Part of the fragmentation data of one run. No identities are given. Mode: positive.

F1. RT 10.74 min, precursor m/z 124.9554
122.9606 [13.0]
120.9785 [6.8]
118.9674 [7.5]
116.9845 [6.1]
111.0228 [21.1]
110.1016 [5.9]
110.0660 [10.6]
110.0396 [8.5]
109.0653 [13.2]
109.0425 [6.8]
108.0868 [6.3]
108.0434 [11.8]
107.0873 [100.0]
107.0514 [17.6]
106.9655 [46.6]
106.0669 [12.6]
106.0414 [6.4]
105.0715 [41.1]
104.9480 [21.9]
93.0108 [17.3]

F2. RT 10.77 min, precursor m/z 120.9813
119.1281 [8.1]
119.0893 [3.6]
118.1248 [100.0]
118.0885 [19.9]
117.0722 [3.2]
107.0752 [14.1]
106.0679 [4.4]
105.0716 [7.5]
103.0568 [3.6]
100.1139 [16.2]
100.0785 [3.5]

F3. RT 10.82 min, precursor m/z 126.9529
125.0985 [55.6]
125.0613 [49.1]
125.0387 [100.0]
124.0789 [19.2]
124.0550 [9.2]
124.0435 [8.5]
123.0970 [43.4]
123.0578 [27.9]
118.9667 [9.3]
116.9731 [13.3]
114.9666 [43.8]
114.0935 [83.0]
113.0629 [30.9]
113.0242 [9.0]
112.9677 [36.5]
112.1016 [33.3]
112.0790 [14.2]
111.0824 [69.1]
111.0466 [18.0]
111.0219 [16.5]
110.1065 [14.8]
110.0715 [7.2]
109.1029 [94.9]
109.0745 [43.6]
109.0304 [33.9]
108.0710 [13.2]
107.0870 [25.7]
107.0524 [10.6]
106.9665 [10.6]
106.0698 [8.8]
105.0715 [10.9]
103.0563 [10.8]
102.0928 [10.2]
99.0450 [8.2]

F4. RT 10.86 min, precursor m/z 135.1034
133.0318 [12.7]
121.9687 [39.7]
121.0906 [15.5]
120.9823 [9.4]
120.0942 [8.0]
119.0857 [13.8]
119.0542 [4.2]
118.0830 [5.3]
118.0643 [7.7]
118.0350 [3.4]
117.0734 [16.4]
116.9890 [27.1]
116.1107 [3.1]
116.0736 [30.6]
115.0567 [8.6]
109.0129 [100.0]
108.9611 [3.2]
108.0821 [11.5]
107.0867 [26.7]
107.0513 [52.2]
106.9660 [3.3]
106.0692 [10.4]
105.0732 [7.1]
103.0430 [9.2]
102.0951 [6.6]
99.0452 [3.6]
98.9773 [5.9]

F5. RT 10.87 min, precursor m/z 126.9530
125.0989 [46.7]
125.0619 [52.4]
125.0387 [93.4]
124.0786 [21.6]
124.0428 [14.6]
123.0960 [38.4]
123.0577 [23.9]
118.9686 [10.2]
116.9739 [13.8]
114.9665 [36.8]
114.0941 [67.9]
113.0997 [7.5]
113.0619 [37.2]
113.0252 [10.9]
112.9677 [25.1]
112.1011 [33.3]
112.0814 [11.8]
111.0820 [60.8]
111.0474 [18.0]
111.0237 [8.3]
110.1067 [13.9]
110.0745 [7.1]
109.1029 [100.0]
109.0751 [42.9]
109.0304 [32.1]
108.9603 [10.0]
108.0750 [8.9]
107.0884 [24.8]
107.0680 [7.7]
107.0522 [7.6]
106.9657 [10.7]
105.0708 [8.4]
104.9530 [8.6]
102.0942 [10.2]

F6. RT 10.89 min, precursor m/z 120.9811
119.1283 [7.8]
119.0890 [4.1]
118.1250 [100.0]
118.0885 [16.3]
117.0720 [3.1]
107.0748 [12.4]
106.0669 [5.1]
105.0721 [5.2]
100.1141 [16.0]
100.0779 [3.8]

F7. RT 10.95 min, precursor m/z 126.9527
125.0993 [65.2]
125.0608 [53.3]
125.0381 [93.9]
124.0804 [25.5]
124.0415 [20.6]
123.0947 [57.4]
123.0588 [29.5]
118.9664 [12.2]
116.9740 [10.2]
114.9669 [39.8]
114.0932 [76.8]
113.0615 [30.4]
113.0245 [8.8]
112.9676 [26.4]
112.1009 [39.8]
112.0818 [14.1]
111.0831 [73.7]
111.0487 [17.9]
110.1056 [8.0]
110.0714 [10.4]
110.0385 [10.0]
109.1026 [100.0]
109.0704 [45.8]
109.0305 [28.5]
108.9612 [9.0]
108.0733 [15.1]
107.0871 [21.2]
107.0608 [8.1]
106.9648 [12.8]
105.0725 [8.6]
103.0556 [13.4]
102.0935 [11.3]
96.9552 [8.4]
94.9567 [8.8]

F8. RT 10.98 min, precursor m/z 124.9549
122.9716 [10.5]
120.9820 [23.0]
118.9809 [6.9]
116.9846 [7.9]
111.0219 [19.7]
110.0745 [18.2]
110.0401 [8.6]
110.0223 [9.2]
109.0567 [18.0]
108.9657 [9.3]
108.0838 [19.9]
108.0447 [33.0]
108.0220 [6.6]
107.0886 [100.0]
107.0513 [38.8]
106.9649 [36.1]
106.9440 [7.3]
106.0674 [8.2]
106.0431 [7.7]
105.0722 [24.6]
104.9490 [12.4]
93.0113 [16.0]
91.0562 [10.4]

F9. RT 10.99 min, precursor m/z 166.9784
156.9676 [11.2]
153.0099 [75.6]
152.9738 [3.7]
139.0540 [9.1]
139.0269 [5.8]
138.9938 [23.8]
138.9558 [6.0]
135.0463 [4.3]
134.9988 [64.1]
121.0184 [3.6]
120.9829 [16.7]
120.0829 [11.4]
116.9880 [49.8]
111.0226 [100.0]
105.0355 [7.1]
98.9769 [4.6]

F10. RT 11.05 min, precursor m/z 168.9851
168.9841 [3.0]
158.9630 [6.7]
155.9836 [4.1]
154.9666 [3.3]
151.1140 [7.8]
150.9725 [4.3]
142.9803 [3.6]
140.9512 [3.4]
137.9711 [5.2]
136.9904 [3.1]
136.9542 [3.8]
133.1038 [13.8]
126.9475 [100.0]
123.1190 [11.4]
111.0824 [4.4]
109.1033 [8.0]
108.9362 [3.8]
107.0873 [19.5]
105.0721 [6.9]

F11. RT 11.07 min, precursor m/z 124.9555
122.9737 [12.4]
120.9803 [13.8]
118.9839 [6.7]
118.9653 [7.6]
111.0228 [34.5]
110.0723 [16.3]
110.0364 [25.6]
109.0557 [11.2]
108.0702 [5.1]
107.0872 [100.0]
107.0505 [38.3]
106.9659 [23.3]
106.0712 [8.1]
106.0462 [10.2]
105.0717 [21.4]
104.9477 [17.4]
97.0679 [5.8]
93.0118 [14.5]

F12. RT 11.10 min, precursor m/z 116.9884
115.0548 [12.4]
100.1147 [100.0]
100.0776 [39.8]
99.0433 [6.4]

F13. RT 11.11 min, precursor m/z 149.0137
138.9937 [14.6]
134.9989 [29.3]
134.9656 [14.6]
133.0849 [7.7]
133.0658 [10.8]
132.1035 [68.8]
132.0834 [18.1]
132.0683 [13.5]
131.0884 [20.7]
131.0520 [100.0]
130.1251 [6.4]
130.0871 [16.0]
130.0527 [15.8]
129.0714 [7.3]
123.0816 [11.2]
122.0973 [8.0]
121.1038 [25.1]
121.0671 [11.9]
121.0307 [12.4]
120.9815 [8.3]
117.0691 [12.1]
116.9887 [24.6]
116.9553 [7.1]
116.0731 [62.5]
115.0778 [17.6]
115.0422 [16.6]
114.0947 [13.6]
114.0587 [10.6]
113.0626 [18.6]
113.0254 [7.7]
107.0844 [9.9]
105.0724 [16.9]
105.0353 [55.4]
103.0556 [22.0]
102.0582 [8.8]
98.9747 [8.1]

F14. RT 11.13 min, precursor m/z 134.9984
134.9991 [23.5]
133.0307 [16.0]
121.9687 [45.1]
121.0914 [5.7]
121.0349 [3.5]
120.9816 [7.1]
120.9632 [5.5]
120.0920 [8.2]
119.0853 [3.8]
119.0749 [3.9]
119.0448 [4.9]
118.9693 [3.5]
118.0716 [5.8]
117.0740 [18.4]
116.9889 [22.5]
116.1114 [3.7]
116.0732 [25.2]
115.0577 [5.0]
113.0378 [4.3]
109.0130 [100.0]
108.0841 [4.5]
108.0047 [4.4]
107.0874 [26.5]
107.0513 [46.5]
106.9648 [3.8]
106.0666 [5.3]
105.0708 [8.3]
103.0404 [6.5]
102.0974 [7.8]
98.9757 [3.5]

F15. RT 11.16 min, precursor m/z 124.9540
120.9812 [8.2]
113.0763 [7.6]
111.0225 [35.3]
110.0749 [28.1]
110.0384 [14.3]
109.1012 [12.0]
109.0800 [7.5]
109.0496 [14.9]
108.0850 [18.9]
108.0460 [16.7]
107.9744 [9.0]
107.0872 [100.0]
107.0625 [15.7]
107.0468 [11.0]
106.9666 [21.8]
106.0660 [16.6]
106.0432 [11.6]
105.0718 [35.7]
104.9481 [16.6]
93.0109 [7.9]

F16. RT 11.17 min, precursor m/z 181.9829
168.9820 [16.7]
167.9748 [100.0]
167.0573 [3.8]
167.0219 [5.7]
166.9890 [9.5]
165.0572 [7.8]
165.0108 [12.7]
163.9799 [4.0]
162.9631 [8.0]
154.9671 [11.1]
153.0095 [23.6]
152.9730 [5.8]
150.9719 [22.8]
149.9637 [16.6]
149.0260 [5.4]
148.9857 [6.8]
147.0468 [4.7]
139.0199 [9.3]
138.9930 [12.7]
136.9557 [17.1]
136.0786 [21.4]
134.9991 [19.0]
132.9615 [4.1]
125.0050 [4.0]
123.9478 [28.2]
123.0466 [15.9]
121.9678 [9.6]
120.9831 [5.9]
119.9527 [5.5]
119.0516 [7.4]
118.9448 [4.7]
117.9362 [4.6]
116.9883 [14.9]
105.9648 [7.6]
105.9364 [26.9]
105.0356 [25.2]

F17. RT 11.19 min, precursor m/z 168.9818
168.9834 [4.9]
158.9630 [13.0]
155.9834 [7.3]
154.9665 [4.4]
151.1138 [9.7]
150.9713 [6.0]
142.9791 [3.4]
140.9512 [6.5]
137.9718 [8.5]
136.9929 [4.3]
136.9539 [3.4]
133.1035 [14.1]
126.9475 [100.0]
123.1191 [13.9]
119.9606 [3.8]
111.0824 [4.9]
111.0220 [3.5]
109.1029 [7.7]
109.0660 [4.2]
107.0878 [23.0]
105.0720 [7.8]

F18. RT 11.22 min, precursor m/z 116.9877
115.0568 [12.2]
106.9669 [3.1]
101.0632 [7.8]
100.1141 [100.0]
100.0774 [24.3]
99.0483 [6.4]

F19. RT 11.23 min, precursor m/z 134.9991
134.9997 [29.8]
133.0299 [14.8]
131.0033 [5.7]
121.9680 [48.4]
121.0903 [10.3]
121.0645 [4.6]
121.0325 [4.3]
120.9801 [7.1]
120.0810 [6.4]
119.0864 [7.5]
119.0520 [3.7]
119.0341 [3.3]
118.9698 [3.1]
118.0651 [11.0]
118.0335 [3.1]
117.0733 [19.5]
116.9870 [24.5]
116.0731 [34.3]
115.0547 [7.6]
109.0129 [100.0]
108.0835 [15.9]
107.0883 [25.6]
107.0510 [68.7]
106.0689 [13.6]
105.0721 [11.0]
103.0420 [7.7]
102.0954 [6.6]
101.0615 [4.9]
99.0452 [3.4]
98.9766 [6.1]

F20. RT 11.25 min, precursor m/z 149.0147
138.9951 [7.2]
135.9716 [5.7]
135.0708 [5.0]
134.9978 [13.1]
134.9617 [19.0]
133.0674 [14.1]
132.1038 [41.1]
132.0807 [8.7]
131.0518 [100.0]
130.9695 [7.5]
130.0885 [8.0]
130.0529 [11.8]
122.1003 [5.7]
121.1035 [17.5]
121.0666 [9.0]
121.0310 [8.5]
120.9825 [8.6]
117.0703 [4.9]
117.0581 [6.8]
116.9866 [18.9]
116.9543 [9.6]
116.0737 [35.6]
115.0779 [15.2]
115.0399 [12.5]
114.0957 [5.6]
114.0639 [4.5]
113.0611 [6.2]
113.0254 [6.0]
112.9584 [6.4]
108.0804 [4.7]
107.0748 [11.0]
106.9654 [9.2]
105.0713 [14.4]
105.0356 [42.2]
103.0568 [16.6]
98.9766 [6.4]

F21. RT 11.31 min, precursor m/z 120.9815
119.1281 [9.0]
119.0884 [3.6]
118.1249 [100.0]
118.0885 [16.9]
117.0729 [3.2]
107.0749 [12.1]
106.0677 [6.0]
105.0713 [4.4]
100.1139 [14.3]
100.0771 [4.0]

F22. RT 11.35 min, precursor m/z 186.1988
186.1972 [3.5]
176.9768 [8.2]
172.9796 [100.0]
171.9861 [12.9]
170.9830 [10.5]
158.9637 [43.0]
157.9784 [5.3]
156.9670 [5.5]
154.9674 [29.0]
153.9755 [3.8]
152.9524 [11.7]
151.1147 [6.9]
142.9666 [4.6]
141.1411 [6.7]
141.0160 [18.6]
140.9538 [16.4]
139.9676 [6.3]
136.9572 [8.4]
134.9408 [3.5]
133.1040 [9.1]
130.9700 [3.4]
128.9456 [19.5]
127.9617 [6.1]
126.9660 [32.5]
126.9483 [14.1]
124.9596 [6.2]
123.1188 [7.7]
122.9429 [15.1]
112.9664 [12.4]
109.9599 [6.7]
109.1028 [8.6]
108.9606 [4.9]
107.0874 [12.5]
106.9464 [5.1]

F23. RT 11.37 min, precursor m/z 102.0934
102.0933 [100.0]
84.0846 [0.7]

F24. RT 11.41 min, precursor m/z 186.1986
186.1977 [7.3]
176.9767 [6.5]
172.9796 [100.0]
171.9865 [12.6]
170.9823 [9.7]
158.9638 [43.1]
157.9779 [5.0]
156.9668 [4.9]
155.1561 [4.1]
154.9675 [29.8]
152.9527 [11.1]
151.1144 [6.1]
142.9693 [4.8]
141.1409 [14.7]
141.0168 [17.0]
140.9535 [17.2]
139.9677 [5.8]
136.9568 [8.1]
134.9412 [3.3]
133.1041 [10.0]
130.9709 [3.6]
129.1412 [3.2]
128.9457 [22.1]
127.9624 [6.3]
126.9660 [31.9]
126.9482 [14.1]
124.9659 [6.8]
123.1188 [8.5]
122.9426 [14.1]
115.1251 [4.4]
112.9662 [12.6]
109.9602 [6.0]
109.1028 [8.8]
108.9610 [4.6]
107.0876 [12.3]
106.9466 [6.2]

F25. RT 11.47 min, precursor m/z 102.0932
102.2104 [1.5]
102.1298 [55.3]
102.0930 [100.0]
101.0803 [17.3]

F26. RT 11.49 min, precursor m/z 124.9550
124.9573 [6.1]
122.9746 [8.0]
122.9587 [8.1]
121.9869 [6.8]
120.9835 [13.2]
119.9757 [7.2]
118.9645 [12.6]
111.0236 [29.5]
110.0735 [14.8]
110.0413 [12.5]
109.0636 [8.9]
108.0897 [7.8]
108.0452 [10.0]
107.0872 [100.0]
107.0612 [14.8]
106.9656 [42.7]
105.0723 [21.9]
104.9505 [24.8]
98.1020 [6.0]

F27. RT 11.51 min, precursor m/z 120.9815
119.1285 [7.8]
119.0887 [3.2]
118.1248 [100.0]
118.0880 [16.6]
107.0751 [11.1]
106.0680 [5.0]
105.0717 [5.3]
100.1143 [14.2]
100.0774 [4.3]

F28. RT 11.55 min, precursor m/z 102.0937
102.1298 [47.2]
102.0934 [100.0]
102.0574 [1.2]
101.0799 [14.5]

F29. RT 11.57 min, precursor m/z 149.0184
138.9944 [8.3]
135.9697 [8.4]
134.9986 [23.8]
134.9612 [14.7]
133.0662 [13.7]
132.1041 [49.1]
132.0797 [12.0]
132.0580 [9.1]
131.0888 [15.1]
131.0516 [100.0]
131.0243 [4.5]
130.9730 [5.5]
130.1241 [5.9]
130.0894 [13.5]
130.0539 [15.0]
129.9523 [5.1]
122.1039 [4.7]
121.1041 [19.1]
121.0688 [8.5]
121.0314 [9.3]
120.9816 [13.4]
117.0765 [13.1]
117.0603 [8.4]
116.9877 [23.7]
116.0728 [35.1]
115.0763 [12.3]
115.0422 [13.0]
114.0926 [7.4]
113.0624 [10.1]
107.0808 [6.2]
106.9641 [5.0]
105.0721 [12.9]
105.0352 [41.9]
104.9499 [4.7]
103.0570 [22.6]
98.9789 [5.3]

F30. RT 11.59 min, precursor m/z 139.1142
139.1145 [42.9]
122.0457 [5.9]
121.1031 [10.2]
121.0420 [100.0]

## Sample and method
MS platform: Bruker qTOF
Study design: A 1 micromolar amino acid standard mix was measured on a Bruker qTOF mass spectrometer, likely as a reference dataset for GNPS. There is no biological comparison.
Preparation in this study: 1 micromolar amino acid standard mix analysed on a Bruker HD qTOF.
Run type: standard
Material: amino acid standard mix, 1 micromolar
Dataset: amino acid standard
Tags: Amino acid standard
